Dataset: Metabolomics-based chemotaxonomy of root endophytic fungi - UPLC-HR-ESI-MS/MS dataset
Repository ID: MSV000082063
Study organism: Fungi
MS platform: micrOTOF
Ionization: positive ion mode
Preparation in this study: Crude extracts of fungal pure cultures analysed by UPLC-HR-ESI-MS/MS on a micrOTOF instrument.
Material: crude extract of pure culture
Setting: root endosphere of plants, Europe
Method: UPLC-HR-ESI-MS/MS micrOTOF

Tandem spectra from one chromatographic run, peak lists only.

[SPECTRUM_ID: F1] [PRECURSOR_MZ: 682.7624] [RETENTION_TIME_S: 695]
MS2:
649.983 44%
649.886 34%
649.854 27%
512.383 34%
512.368 33%
487.211 25%
458.978 27%
411.766 65%
411.740 31%
411.689 48%
411.663 89%
329.174 26%
248.195 29%
228.156 58%
228.146 74%
228.137 41%
224.278 24%
223.147 40%
223.138 45%
223.128 25%
215.184 26%
215.175 25%
210.146 52%
210.136 100%
210.127 92%
210.118 38%
200.158 29%
100.107 31%

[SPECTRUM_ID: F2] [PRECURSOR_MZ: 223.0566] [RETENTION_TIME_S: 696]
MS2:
208.015 26%
191.002 100%
162.964 50%
137.956 47%
127.969 42%
126.951 37%
118.980 35%
107.094 37%
102.125 32%
98.960 37%
98.954 32%

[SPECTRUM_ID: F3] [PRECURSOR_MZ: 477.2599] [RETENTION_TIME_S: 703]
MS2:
473.335 38%
473.321 30%
413.224 30%
411.766 50%
411.689 73%
411.663 100%
397.193 38%
395.221 45%
395.208 62%
395.195 43%
239.184 39%
239.174 35%
213.037 32%
213.028 55%
213.019 72%
213.009 56%
209.052 48%
209.042 48%
195.043 42%
195.034 60%
195.025 47%
169.036 29%
169.028 41%
167.101 30%
156.988 28%
149.093 30%
123.102 30%
107.048 29%

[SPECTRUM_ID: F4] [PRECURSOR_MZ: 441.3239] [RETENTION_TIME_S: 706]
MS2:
411.766 38%
411.689 42%
411.663 46%
284.161 38%
271.166 26%
253.153 26%
245.123 27%
213.111 26%
209.125 27%
191.098 88%
173.098 100%
167.068 25%
161.097 26%
155.132 54%
155.085 28%
149.132 46%
147.076 38%
135.114 27%
123.109 26%
119.084 34%
109.107 38%
99.086 25%
99.080 32%

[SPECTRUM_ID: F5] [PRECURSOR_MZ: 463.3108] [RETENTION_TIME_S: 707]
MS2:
454.513 42%
454.499 51%
411.766 43%
411.689 87%
411.663 100%
341.032 29%
298.205 33%
292.225 30%
225.049 28%
187.159 28%
187.151 39%
181.024 36%
181.016 28%
173.131 28%
173.123 33%
149.047 33%
149.039 70%
149.031 65%
135.114 50%
135.107 49%
133.099 37%
133.092 33%
109.101 32%
109.094 48%
109.088 30%
105.066 38%
105.059 35%
97.099 29%

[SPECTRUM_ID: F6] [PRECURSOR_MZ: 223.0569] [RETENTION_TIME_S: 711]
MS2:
210.929 38%
209.006 100%
207.064 41%
192.982 55%
190.993 55%
162.973 29%
139.993 32%
136.083 32%
134.075 42%
103.122 34%
99.973 23%
99.967 36%
98.954 27%

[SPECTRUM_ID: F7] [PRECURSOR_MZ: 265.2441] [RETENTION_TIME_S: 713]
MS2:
195.007 58%
189.985 62%
178.945 46%
168.063 44%
167.980 44%
167.964 44%
163.070 75%
157.984 38%
139.993 69%
131.157 33%
109.101 100%
97.111 46%
97.105 94%
97.099 94%
97.092 42%
95.038 48%
95.032 35%

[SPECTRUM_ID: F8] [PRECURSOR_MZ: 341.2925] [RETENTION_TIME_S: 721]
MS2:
231.207 37%
227.178 34%
227.169 42%
171.106 36%
171.098 48%
171.090 32%
168.096 48%
168.088 48%
158.992 41%
158.984 40%
118.095 34%
118.088 48%
118.081 33%
111.113 45%
111.107 34%
111.020 38%
109.094 33%
100.113 36%
100.107 52%
100.100 34%
97.105 49%
97.099 95%
97.092 100%
97.086 49%
95.088 40%
95.082 82%
95.075 88%
95.069 37%

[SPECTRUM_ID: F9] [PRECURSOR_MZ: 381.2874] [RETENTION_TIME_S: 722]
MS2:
365.329 36%
244.239 31%
244.229 36%
237.155 36%
237.145 34%
214.021 39%
214.012 39%
204.150 38%
204.140 47%
198.992 36%
198.983 34%
171.996 31%
140.994 28%
140.987 28%
123.116 32%
123.109 47%
123.102 43%
123.095 45%
123.088 38%
97.105 57%
97.099 100%
97.092 81%
96.094 32%
96.087 54%
96.081 51%
96.075 46%
95.088 43%
95.082 50%

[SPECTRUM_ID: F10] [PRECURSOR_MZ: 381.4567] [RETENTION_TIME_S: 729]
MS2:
377.335 14%
377.322 17%
224.145 19%
224.135 31%
224.125 23%
161.129 13%
159.128 19%
159.120 23%
149.132 16%
149.124 15%
139.115 17%
139.108 16%
123.116 13%
123.109 20%
117.083 21%
117.076 16%
97.099 23%
97.092 41%
97.086 29%
96.100 21%
96.094 35%
96.087 46%
96.081 32%
95.100 13%
95.094 39%
95.088 88%
95.082 100%
95.075 56%

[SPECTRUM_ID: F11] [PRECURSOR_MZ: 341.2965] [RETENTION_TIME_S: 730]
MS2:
246.886 11%
246.876 10%
237.223 12%
237.213 17%
237.204 10%
173.106 12%
173.098 19%
173.089 13%
111.120 15%
111.113 24%
111.107 23%
111.100 11%
109.114 14%
109.107 23%
109.101 19%
103.077 18%
103.070 26%
103.064 17%
100.107 11%
97.105 15%
97.099 30%
97.092 37%
97.086 26%
97.080 17%
95.094 41%
95.088 82%
95.082 100%
95.075 61%

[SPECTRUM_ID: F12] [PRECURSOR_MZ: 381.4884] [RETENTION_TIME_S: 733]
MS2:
294.302 33%
294.292 42%
285.039 27%
209.125 29%
199.144 39%
199.135 45%
171.980 27%
168.978 38%
157.132 36%
157.124 36%
145.134 41%
145.126 52%
145.119 29%
137.145 44%
137.137 44%
122.111 32%
122.104 35%
105.053 30%
105.046 45%
105.040 33%
102.131 65%
102.125 100%
102.118 77%
100.119 38%
100.113 35%
98.947 30%
95.082 36%
95.075 26%

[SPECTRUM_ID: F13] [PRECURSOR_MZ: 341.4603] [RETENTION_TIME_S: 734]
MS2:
312.869 31%
271.857 30%
271.846 27%
188.047 23%
188.038 35%
188.029 23%
123.131 18%
123.124 40%
123.116 42%
109.101 27%
109.094 35%
109.088 26%
102.131 27%
102.125 27%
99.112 31%
99.105 39%
99.099 21%
95.088 30%
95.082 79%
95.075 100%
95.069 69%
95.063 26%

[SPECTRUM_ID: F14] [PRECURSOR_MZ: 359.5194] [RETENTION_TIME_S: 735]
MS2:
320.145 12%
320.134 16%
175.151 13%
175.142 12%
173.131 11%
163.143 13%
163.135 12%
137.130 15%
111.113 14%
111.107 11%
109.121 17%
109.114 12%
109.101 16%
109.094 20%
109.088 11%
107.094 12%
107.087 15%
97.117 11%
97.111 14%
97.105 19%
97.099 25%
97.092 31%
97.086 16%
95.094 34%
95.088 76%
95.082 100%
95.075 62%
95.069 14%

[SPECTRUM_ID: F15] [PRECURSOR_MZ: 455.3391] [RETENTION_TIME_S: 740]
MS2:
411.766 40%
411.689 34%
411.663 27%
271.166 26%
241.152 37%
225.154 34%
213.148 42%
205.122 31%
203.098 27%
187.098 65%
173.089 46%
149.124 31%
137.048 27%
135.077 51%
133.099 30%
123.074 42%
121.095 40%
119.084 29%
113.057 100%
111.073 38%
109.101 43%
107.080 42%

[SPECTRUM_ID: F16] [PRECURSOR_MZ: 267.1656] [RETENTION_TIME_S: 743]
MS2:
267.165 83%
223.204 37%
223.128 83%
222.039 34%
206.945 100%
143.091 69%
106.903 60%
98.979 43%
98.972 63%
98.966 37%
97.067 51%
97.061 54%

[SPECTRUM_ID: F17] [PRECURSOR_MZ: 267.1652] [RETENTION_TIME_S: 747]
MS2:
248.756 47%
157.984 100%
147.115 63%
135.965 71%
102.131 71%
98.998 34%
98.991 68%
98.985 61%

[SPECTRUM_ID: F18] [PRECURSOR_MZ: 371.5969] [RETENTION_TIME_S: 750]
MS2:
291.184 29%
287.005 24%
285.018 26%
267.009 29%
264.989 29%
251.005 25%
201.076 30%
156.059 38%
155.013 28%
149.039 100%
134.097 26%
134.068 24%
133.092 50%
119.077 20%

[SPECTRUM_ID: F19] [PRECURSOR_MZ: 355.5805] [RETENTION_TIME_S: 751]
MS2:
256.010 78%
256.000 80%
237.155 38%
227.035 40%
227.025 60%
227.016 38%
223.014 42%
196.127 44%
196.118 38%
194.166 44%
194.157 47%
162.138 40%
162.130 73%
162.122 60%
126.973 42%
126.965 62%
126.958 40%
109.107 51%
109.101 100%
109.094 82%
107.094 53%
107.087 47%
102.125 56%
102.118 49%
97.105 38%
97.099 42%
95.088 58%
95.082 69%

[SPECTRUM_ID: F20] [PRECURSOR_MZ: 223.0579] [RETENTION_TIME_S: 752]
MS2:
208.033 100%
190.993 59%
162.989 81%
126.980 97%
122.069 84%
105.014 81%

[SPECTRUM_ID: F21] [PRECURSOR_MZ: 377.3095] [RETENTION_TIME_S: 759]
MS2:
253.173 80%
253.163 87%
252.183 63%
252.173 80%
252.163 67%
237.174 48%
237.165 60%
225.154 60%
225.144 70%
211.141 62%
211.132 63%
195.123 48%
195.114 52%
157.100 50%
157.092 57%
143.083 50%
137.130 48%
129.064 50%
125.133 60%
125.126 67%
123.124 50%
119.084 62%
119.077 78%
109.101 48%
102.131 63%
102.125 100%
102.118 67%
95.082 48%

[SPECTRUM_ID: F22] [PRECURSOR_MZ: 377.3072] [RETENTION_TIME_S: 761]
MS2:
253.173 50%
235.135 47%
217.004 55%
215.995 61%
214.012 92%
211.150 92%
199.135 55%
181.050 95%
175.142 84%
163.151 100%
149.132 82%
119.084 71%
96.112 53%
96.106 58%
95.088 55%
95.082 89%
95.075 66%

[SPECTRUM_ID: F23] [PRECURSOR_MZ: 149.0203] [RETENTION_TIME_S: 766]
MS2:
125.154 100%

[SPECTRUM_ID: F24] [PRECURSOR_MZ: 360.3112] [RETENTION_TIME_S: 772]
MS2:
312.891 33%
309.240 89%
192.056 67%
179.064 100%
145.096 100%

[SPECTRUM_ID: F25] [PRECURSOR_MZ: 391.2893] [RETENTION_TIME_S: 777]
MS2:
391.291 32%
333.242 55%
279.162 32%
266.159 52%
263.183 42%
249.157 96%
235.135 51%
227.150 51%
223.128 31%
221.122 37%
197.124 36%
195.105 45%
184.105 42%
183.115 40%
171.115 76%
157.092 49%
149.016 54%
121.102 81%
107.080 100%

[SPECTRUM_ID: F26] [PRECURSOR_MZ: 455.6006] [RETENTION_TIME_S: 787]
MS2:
411.766 50%
411.689 41%
411.663 37%
199.144 30%
199.135 27%
187.098 32%
187.090 29%
155.148 50%
155.140 85%
155.132 73%
149.124 27%
135.077 31%
131.077 35%
131.070 31%
121.095 30%
113.063 61%
113.056 100%
113.050 80%
113.043 27%
111.087 29%
111.080 48%
111.073 39%
97.074 31%
97.067 46%
97.061 43%
95.088 62%
95.082 86%
95.075 55%

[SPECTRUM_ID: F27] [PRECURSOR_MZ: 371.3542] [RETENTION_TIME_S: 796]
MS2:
299.061 43%
266.988 100%
184.890 49%
150.041 35%
103.128 89%

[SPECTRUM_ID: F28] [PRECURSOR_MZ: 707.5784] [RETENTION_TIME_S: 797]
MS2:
705.577 28%
649.854 32%
447.284 25%
411.766 46%
411.689 50%
411.663 48%
357.061 66%
356.054 78%
355.060 100%
342.993 34%
341.008 27%
281.043 67%
266.978 40%
224.049 50%
223.062 64%

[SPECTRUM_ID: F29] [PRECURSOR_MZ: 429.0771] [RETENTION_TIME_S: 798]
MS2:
425.331 42%
425.318 38%
411.766 50%
411.689 100%
411.663 68%
241.142 27%
191.098 29%
191.090 32%
175.084 27%
175.000 29%
173.114 30%
173.106 32%
173.098 28%
160.115 26%
160.107 25%
151.163 29%
123.109 30%
122.097 29%
107.087 26%
107.080 42%
107.074 30%
102.125 24%
97.099 27%
95.094 38%
95.088 48%
95.082 67%
95.075 69%
95.069 36%

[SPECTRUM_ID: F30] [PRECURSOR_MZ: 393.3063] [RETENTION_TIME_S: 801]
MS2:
295.207 66%
295.197 79%
242.159 57%
242.149 50%
214.132 59%
214.123 66%
214.114 46%
197.062 44%
189.154 46%
186.135 51%
185.132 65%
185.123 65%
181.118 43%
174.102 46%
174.093 78%
174.085 63%
172.105 45%
171.115 43%
171.106 70%
171.098 48%
170.111 45%
170.103 44%
133.070 44%
111.040 41%
109.107 49%
109.101 100%
109.094 98%
109.088 41%

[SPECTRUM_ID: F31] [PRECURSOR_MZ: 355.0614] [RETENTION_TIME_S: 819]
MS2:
312.869 48%
278.176 76%
266.988 100%
135.107 100%
125.097 64%

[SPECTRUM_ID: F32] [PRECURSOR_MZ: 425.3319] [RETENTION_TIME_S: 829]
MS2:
423.316 38%
411.766 79%
411.689 100%
411.663 86%
326.276 29%
302.221 58%
301.206 53%
298.183 55%
239.125 27%
213.167 30%
201.121 29%
189.119 50%
185.132 29%
181.092 28%
173.089 93%
161.097 41%
153.106 36%
149.132 41%
123.095 29%
113.063 45%

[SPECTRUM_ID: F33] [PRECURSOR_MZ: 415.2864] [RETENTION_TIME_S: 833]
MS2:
411.766 78%
411.740 26%
411.689 100%
411.663 65%
355.167 32%
312.891 17%
290.004 28%
248.125 20%
241.034 36%
159.962 38%
158.976 24%
139.145 25%
121.095 27%
